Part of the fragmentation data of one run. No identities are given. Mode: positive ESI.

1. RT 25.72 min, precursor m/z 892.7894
- INTENSE: 875.7818
- MODERATE: 597.5181 596.5096 595.5237 875.0863 857.7645
- FAINT: 599.5616 598.6188 594.4841

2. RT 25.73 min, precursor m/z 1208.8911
- INTENSE: 1190.9900
- MODERATE: 835.7812
- FAINT: 1173.0959 1191.9020 853.8159 1150.9913 664.6388 942.6992 1149.3887 1126.6838

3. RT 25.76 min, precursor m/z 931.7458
- INTENSE: 913.8737
- MODERATE: 913.0968 914.7910 899.7967 895.7657 873.7248
- FAINT: 653.2765 871.5079 431.3869 693.5789

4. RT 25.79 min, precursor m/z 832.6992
- INTENSE: 814.8044
- MODERATE: 397.3731
- FAINT: 796.8196 815.9152 578.5498 800.6601 548.6205 401.3253 550.6011 576.5720

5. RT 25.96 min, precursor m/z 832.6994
- INTENSE: 814.8029
- MODERATE: 815.6338
- FAINT: 800.7997 796.8386 804.9023 548.6392 554.2700 590.6121 566.4286 565.2742

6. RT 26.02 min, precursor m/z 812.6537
- INTENSE: 535.2693
- MODERATE: 534.2618

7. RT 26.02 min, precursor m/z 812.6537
- INTENSE: 535.3373
- MODERATE: 534.3825

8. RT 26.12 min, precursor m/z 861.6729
- INTENSE: 843.7996
- MODERATE: 829.7770 843.0877
- FAINT: 825.7314 811.7902 595.4301 355.1190 844.7868 803.8220 196.9914

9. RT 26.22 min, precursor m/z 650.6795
- INTENSE: 323.3004 295.2466
- MODERATE: 356.3635 328.3033
- FAINT: 618.5959 351.3410 632.6450 267.2026 300.3412

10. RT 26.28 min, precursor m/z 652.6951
- INTENSE: 634.7255
- MODERATE: 424.4554 410.4797 324.3488 396.4328 323.3357 438.4656 296.3174 635.7017 295.3081

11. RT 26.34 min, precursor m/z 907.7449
- INTENSE: 889.8806
- MODERATE: 629.2944 888.9255 849.7971 890.6780 628.3143
- FAINT: 569.2708 875.8225 651.6329 871.6870

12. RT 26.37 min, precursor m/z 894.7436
- INTENSE: 877.7973
- MODERATE: 599.5568 598.5438 597.5461 877.0425 596.5493
- FAINT: 601.6422 600.5590 859.9128 595.5548

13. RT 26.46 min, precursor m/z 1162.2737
- INTENSE: 581.6410 582.6440
- MODERATE: 580.6378

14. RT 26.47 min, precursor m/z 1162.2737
- INTENSE: 581.6544 582.6327 580.6845

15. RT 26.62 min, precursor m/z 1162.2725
- INTENSE: 581.6407 580.6375
- MODERATE: 582.6438

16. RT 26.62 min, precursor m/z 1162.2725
- INTENSE: 581.6438 582.6431 580.6927

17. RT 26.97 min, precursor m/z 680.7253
- INTENSE: 324.3585 323.3689 662.7779
- MODERATE: 356.4311 424.4366 438.4580 357.4195 663.7740 325.3655
- FAINT: 452.4897

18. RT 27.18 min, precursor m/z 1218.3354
- INTENSE: 609.6717 610.6750
- MODERATE: 608.6689

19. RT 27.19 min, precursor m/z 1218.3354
- INTENSE: 609.7067 608.8110 610.6263

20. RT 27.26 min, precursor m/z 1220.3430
- INTENSE: 610.6752 609.6720 611.6787
- MODERATE: 608.6691 612.6823
- FAINT: 297.3349

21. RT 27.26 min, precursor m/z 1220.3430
- INTENSE: 610.7138 609.7756 611.6765
- MODERATE: 612.6804 608.7841

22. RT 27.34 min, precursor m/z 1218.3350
- INTENSE: 609.6718 610.6752
- MODERATE: 608.6689

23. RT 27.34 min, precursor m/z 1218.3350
- INTENSE: 609.7484 608.7946
- MODERATE: 610.7441

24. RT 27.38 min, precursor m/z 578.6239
- INTENSE: 578.6137
- FAINT: 578.4319 578.8527 578.8117 578.3477 578.3914 578.8949 578.3059 578.9374 578.7621

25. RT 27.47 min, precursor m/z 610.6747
- INTENSE: 592.7817
- MODERATE: 591.7935 297.3324
- FAINT: 354.4160 296.3101

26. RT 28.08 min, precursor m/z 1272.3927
- INTENSE: 637.7030
- MODERATE: 636.7000 638.7066
- FAINT: 619.6935 352.3929

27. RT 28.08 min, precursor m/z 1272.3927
- INTENSE: 637.7836 636.8242 638.7524

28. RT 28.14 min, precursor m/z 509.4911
- INTENSE: 267.2011 283.2577 211.0633
- MODERATE: 141.1062 491.4541 249.2573 127.0159 113.0807 125.1525 137.0552

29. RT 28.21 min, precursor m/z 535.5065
- INTENSE: 535.5124 467.2889 279.1768
- MODERATE: 517.5280 281.2357 261.1503 293.2630 123.1289 297.2786 135.0790

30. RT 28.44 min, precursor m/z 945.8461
- INTENSE: 927.9249
- MODERATE: 928.9009 927.2140 674.7812 887.7336 913.8486
- FAINT: 689.5919 910.9436 663.6739 917.8693

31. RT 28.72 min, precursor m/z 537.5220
- INTENSE: 267.2820 519.3725 311.2893 151.1375 520.1787
- MODERATE: 211.2142 137.1171 225.2116 123.1537 155.1667

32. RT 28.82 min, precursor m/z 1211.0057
- INTENSE: 1193.1161
- MODERATE: 1175.0968 1183.1804 782.6246
- FAINT: 1194.1859 1153.0570 882.8437 1196.1301 734.3180 643.7575

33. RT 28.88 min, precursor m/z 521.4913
- INTENSE: 279.1896 261.2033
- MODERATE: 521.4913 225.1705 295.2505 503.3851 135.0811 237.1711 293.1995 265.2737

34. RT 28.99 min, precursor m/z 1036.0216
- INTENSE: 1018.0731
- MODERATE: 962.0169 525.6636 511.5164 943.9576 475.5403 585.5762 599.6931
- FAINT: 493.5386 1017.3976

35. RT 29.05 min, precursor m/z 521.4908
- INTENSE: 279.3233 503.5016 295.2410 293.1980 265.2330
- MODERATE: 261.2249 237.2164 249.2672 163.1795 267.1736

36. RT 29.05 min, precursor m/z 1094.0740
- INTENSE: 1076.0973
- MODERATE: 1057.9753 1051.6713 1077.1713
- FAINT: 866.0002 679.9164 1062.3102 665.6260 664.5879 839.7878

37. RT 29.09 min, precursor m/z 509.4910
- INTENSE: 283.1696
- MODERATE: 491.3490 267.1833 225.2742 111.1367 137.0734 211.1408 151.0715
- FAINT: 141.1386 155.0470

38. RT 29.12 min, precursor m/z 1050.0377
- INTENSE: 1032.0294
- MODERATE: 975.9920 525.4825 489.5366 599.6038 958.0332 507.4948 581.6287 543.5778
- FAINT: 617.5407

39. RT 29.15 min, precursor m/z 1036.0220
- INTENSE: 1018.0253
- MODERATE: 961.9900 525.6122 511.5065 944.0707 599.6038 581.6107
- FAINT: 475.5154 585.5305 489.4123

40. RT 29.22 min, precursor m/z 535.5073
- INTENSE: 467.3156 279.2167 293.2336
- MODERATE: 517.5581 261.2492 265.2102 296.2967 309.3191 135.0853 297.2256

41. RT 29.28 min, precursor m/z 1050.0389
- INTENSE: 1031.9722
- MODERATE: 976.1595 525.4922 958.0273 507.5084 489.5228 599.6566
- FAINT: 617.7060 543.5292 581.5638

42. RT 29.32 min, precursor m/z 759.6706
- INTENSE: 701.6924
- MODERATE: 683.6841 665.6663
- FAINT: 741.8579 702.5688

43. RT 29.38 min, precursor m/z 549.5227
- INTENSE: 481.3320 279.2283
- MODERATE: 531.5975 261.3280 311.3360 177.1866 137.1521 530.8442 540.8350 532.4814

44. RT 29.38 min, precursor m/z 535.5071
- INTENSE: 467.3249 279.1337
- MODERATE: 517.4302 293.2019 399.3050 261.2750 123.0543 239.2024 251.1458 265.1858

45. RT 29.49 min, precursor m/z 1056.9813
- INTENSE: 1038.9113
- MODERATE: 1039.9052 1021.0411
- FAINT: 1022.0603 1029.9824 530.3945 1017.0741 632.7978 846.9108 660.7139

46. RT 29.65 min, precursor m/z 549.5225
- INTENSE: 481.3427 531.4832
- MODERATE: 279.2250 293.3100 323.3130 239.1973 261.2241 425.4153 532.4377 341.2196

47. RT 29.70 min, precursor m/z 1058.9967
- INTENSE: 1041.0178 1042.0240
- FAINT: 1022.9774 878.9950 802.9366 273.2458 749.9084 1009.1074 789.7635 816.9589

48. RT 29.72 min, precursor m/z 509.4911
- INTENSE: 267.1971 283.1660 249.2651 211.1612
- MODERATE: 141.0477 123.0392 127.0949 109.1404 491.5449 155.1360

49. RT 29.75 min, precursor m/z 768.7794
- INTENSE: 751.7831
- MODERATE: 750.8187 637.8936
- FAINT: 710.6984 651.8157

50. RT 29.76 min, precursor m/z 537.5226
- INTENSE: 311.2422 519.4912
- MODERATE: 267.1806 520.2562 469.4451 281.2147 211.2109 271.1845 137.1570 183.1401

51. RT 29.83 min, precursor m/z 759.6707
- INTENSE: 701.6516
- MODERATE: 683.6729 665.6434
- FAINT: 702.4036 741.7390

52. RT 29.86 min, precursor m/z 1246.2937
- INTENSE: 669.7115 1228.3287
- MODERATE: 651.7563
- FAINT: 615.6967 1154.2692 633.6727 597.7875 1210.2991 670.6655 577.6659

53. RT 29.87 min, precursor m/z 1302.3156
- INTENSE: 1284.2703
- MODERATE: 1228.2914 743.7152 725.7731 651.7501 707.7474 669.6713 615.7340
- FAINT: 1210.3149 689.7312

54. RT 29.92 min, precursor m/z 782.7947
- INTENSE: 290.2831 726.5934
- MODERATE: 276.2689 304.3001 665.7400 264.2662 262.2516 528.5193 764.7955 265.8549

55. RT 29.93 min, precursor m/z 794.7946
- INTENSE: 537.6039 776.8769 536.6083 449.1631 629.7041
- MODERATE: 293.6959 576.7155 483.5039 658.3826 564.5389

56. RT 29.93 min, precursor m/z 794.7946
- INTENSE: 776.8278
- MODERATE: 777.8403 776.1279 735.0059 535.6185 507.5875 538.7872 537.5894 500.5327 767.8469

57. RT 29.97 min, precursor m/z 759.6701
- INTENSE: 701.6460
- MODERATE: 683.6155 665.6201
- FAINT: 741.7433 702.3921

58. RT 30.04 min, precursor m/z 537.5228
- INTENSE: 311.2914 519.4421 267.2547 520.3561 249.2988
- MODERATE: 281.3423 469.4209 137.1202 123.1590 211.2222

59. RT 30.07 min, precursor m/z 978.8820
- INTENSE: 679.5978
- MODERATE: 961.9095 693.6096
- FAINT: 282.2516 960.9449 657.6914

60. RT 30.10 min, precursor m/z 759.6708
- INTENSE: 701.6647
- MODERATE: 683.6854 665.7125
- FAINT: 741.7493 702.3717

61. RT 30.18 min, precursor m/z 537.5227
- INTENSE: 519.4484 311.3310 520.2332
- MODERATE: 249.2776 469.3240 281.1884 211.1833 267.1772 504.2147 155.1150

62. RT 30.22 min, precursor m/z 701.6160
- INTENSE: 683.6990 665.6724
- MODERATE: 682.9912
- FAINT: 684.4897 666.3427

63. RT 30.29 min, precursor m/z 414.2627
- INTENSE: 414.2665 396.3168 397.2808
- MODERATE: 395.3594 216.0019
- FAINT: 255.2232 301.3492 97.1052 259.2393 187.1869

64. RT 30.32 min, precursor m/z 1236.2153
- INTENSE: 663.6457 1218.1831
- MODERATE: 665.6820 627.6404 553.5584
- FAINT: 645.6496 609.5983 1200.2478 629.6522 555.5870

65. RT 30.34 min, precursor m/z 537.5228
- INTENSE: 519.4097 520.2732
- MODERATE: 469.4290 267.3300 311.3286 211.1628 249.2190 504.2057 477.4540 281.1875

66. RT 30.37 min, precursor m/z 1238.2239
- INTENSE: 1220.2555 664.6671
- MODERATE: 665.6395 663.6652 628.6506 666.6347 629.6394
- FAINT: 1202.3378 555.7253 553.6127

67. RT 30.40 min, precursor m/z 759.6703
- INTENSE: 701.5939
- MODERATE: 683.6363 665.6198
- FAINT: 702.3461 741.6343

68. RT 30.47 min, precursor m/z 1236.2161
- INTENSE: 1218.2046 663.6793
- MODERATE: 1236.2078 665.6450 627.6852 645.6506
- FAINT: 553.6193 662.9996 629.7249 609.6240

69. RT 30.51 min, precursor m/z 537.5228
- INTENSE: 519.3515 311.2501 267.2055 520.1494
- MODERATE: 211.1015 249.2466 469.3046 141.1039 281.1313 155.1010

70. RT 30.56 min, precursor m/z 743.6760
- INTENSE: 685.5889 667.5990
- MODERATE: 725.6245
- FAINT: 674.3365 724.6786 726.5630 675.3964 686.3550

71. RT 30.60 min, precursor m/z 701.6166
- INTENSE: 683.6223 665.6465
- MODERATE: 682.9042
- FAINT: 701.6212 684.4046

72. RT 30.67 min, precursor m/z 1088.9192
- INTENSE: 1070.9899 546.4954
- MODERATE: 1052.9482 528.4948
- FAINT: 1035.0082 510.5052 602.5382 1071.7633

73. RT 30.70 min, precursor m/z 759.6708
- INTENSE: 701.7102
- MODERATE: 683.7026 665.7142
- FAINT: 741.7408

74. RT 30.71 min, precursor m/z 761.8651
- INTENSE: 760.8622 761.8648
- FAINT: 761.6558 760.6421 761.1957 761.4511 761.3223 761.2530 761.1164 761.3801

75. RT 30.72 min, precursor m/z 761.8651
- INTENSE: 703.8264
- MODERATE: 685.7725 667.7731

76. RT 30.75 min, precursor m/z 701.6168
- INTENSE: 683.6314 665.6218
- MODERATE: 682.9257
- FAINT: 684.4858

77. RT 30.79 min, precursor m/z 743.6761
- INTENSE: 685.6040 667.6528
- MODERATE: 725.6805
- FAINT: 674.3740 724.8267 726.5146 675.4023 686.5631

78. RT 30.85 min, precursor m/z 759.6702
- INTENSE: 701.6800
- MODERATE: 683.6566 665.6531
- FAINT: 741.7721

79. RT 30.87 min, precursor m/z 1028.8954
- INTENSE: 1010.9837
- MODERATE: 992.9908 974.9628
- FAINT: 542.4839 500.4858 1011.7896 475.4313 818.7861 528.5201

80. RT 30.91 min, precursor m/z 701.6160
- INTENSE: 683.6945 665.7012
- MODERATE: 683.0100
- FAINT: 665.1000 684.4199

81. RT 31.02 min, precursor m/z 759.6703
- INTENSE: 701.6601
- MODERATE: 683.6805 665.7013
- FAINT: 741.5839

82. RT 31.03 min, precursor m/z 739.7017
- INTENSE: 681.6947
- MODERATE: 608.7971
- FAINT: 663.7477 682.4124 721.6973

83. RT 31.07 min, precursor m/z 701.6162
- INTENSE: 683.6974 665.6788
- MODERATE: 683.0192
- FAINT: 684.6025 666.3928

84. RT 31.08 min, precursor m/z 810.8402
- INTENSE: 810.8411
- FAINT: 809.8386 810.5416 810.4742 810.4041 811.2061 811.0729 811.1332 811.2728 810.3371

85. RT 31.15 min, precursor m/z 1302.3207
- INTENSE: 1285.3280
- MODERATE: 1229.3660 744.7207 743.7123 726.7979 651.6929 725.7158
- FAINT: 652.7408 1211.3208 708.7078

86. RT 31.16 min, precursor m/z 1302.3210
- INTENSE: 1284.2642
- MODERATE: 743.6938 1228.3221 725.7986 651.6345 615.6691 707.6742 669.6365
- FAINT: 1266.3542 1210.4006

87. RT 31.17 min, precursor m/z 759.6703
- INTENSE: 384.3255 401.3518
- MODERATE: 665.5954
- FAINT: 184.0715 102.1267 429.2390 732.8992 131.0759 142.0202 508.7734

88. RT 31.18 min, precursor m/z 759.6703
- INTENSE: 701.6896
- MODERATE: 683.6809 665.6834
- FAINT: 702.5671

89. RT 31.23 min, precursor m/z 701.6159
- INTENSE: 683.7342 665.6969
- MODERATE: 682.9958

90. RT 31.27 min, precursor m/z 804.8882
- INTENSE: 804.8882
- MODERATE: 300.3255 296.3306
- FAINT: 786.8768 282.3151 328.3567 272.2945

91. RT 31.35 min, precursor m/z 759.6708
- INTENSE: 701.6084
- MODERATE: 683.6545 665.6180
- FAINT: 702.4993 741.6010

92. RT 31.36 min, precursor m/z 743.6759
- INTENSE: 685.6005 667.6128
- MODERATE: 725.6814 674.2783
- FAINT: 686.3792 675.3626 724.7786 726.8481 668.2631

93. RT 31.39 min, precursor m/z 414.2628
- INTENSE: 396.2276 397.2533
- MODERATE: 395.3359 215.9759
- FAINT: 97.1189 297.1841 256.1683 241.1903 255.2029 273.2906

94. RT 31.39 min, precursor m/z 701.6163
- INTENSE: 683.7159 665.6966
- MODERATE: 683.0128
- FAINT: 684.4845

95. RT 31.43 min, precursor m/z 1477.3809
- INTENSE: 1475.5216

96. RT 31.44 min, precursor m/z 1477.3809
- INTENSE: 1459.3199
- MODERATE: 1460.2273 1445.4934 1458.3500

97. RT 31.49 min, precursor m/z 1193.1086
- INTENSE: 1175.1044
- MODERATE: 1175.8177 1174.4215 1157.2748
- FAINT: 1133.5471 1158.1123 936.9673 1161.1377 951.0280 1147.0953

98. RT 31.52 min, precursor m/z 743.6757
- INTENSE: 685.6060 667.5923
- MODERATE: 725.6507 674.3184
- FAINT: 675.4105 724.8580 726.6769

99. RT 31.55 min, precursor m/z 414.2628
- INTENSE: 414.2685 396.3044
- MODERATE: 397.2812 395.3761 216.0121
- FAINT: 97.1313 255.2164 109.1382 241.1667 235.1835

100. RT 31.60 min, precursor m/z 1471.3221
- INTENSE: 1454.3394
- MODERATE: 1455.1621 1453.4713 1413.9663 1436.0251 1440.2877 1384.8778 1201.1345 1412.3503 1043.2122

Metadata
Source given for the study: soil microbial community
Instrument: LTQ Orbitrap Velos Pro
Method: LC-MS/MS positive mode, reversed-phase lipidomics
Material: arid grassland soil
Time: 10 min after wet-up
Treatment: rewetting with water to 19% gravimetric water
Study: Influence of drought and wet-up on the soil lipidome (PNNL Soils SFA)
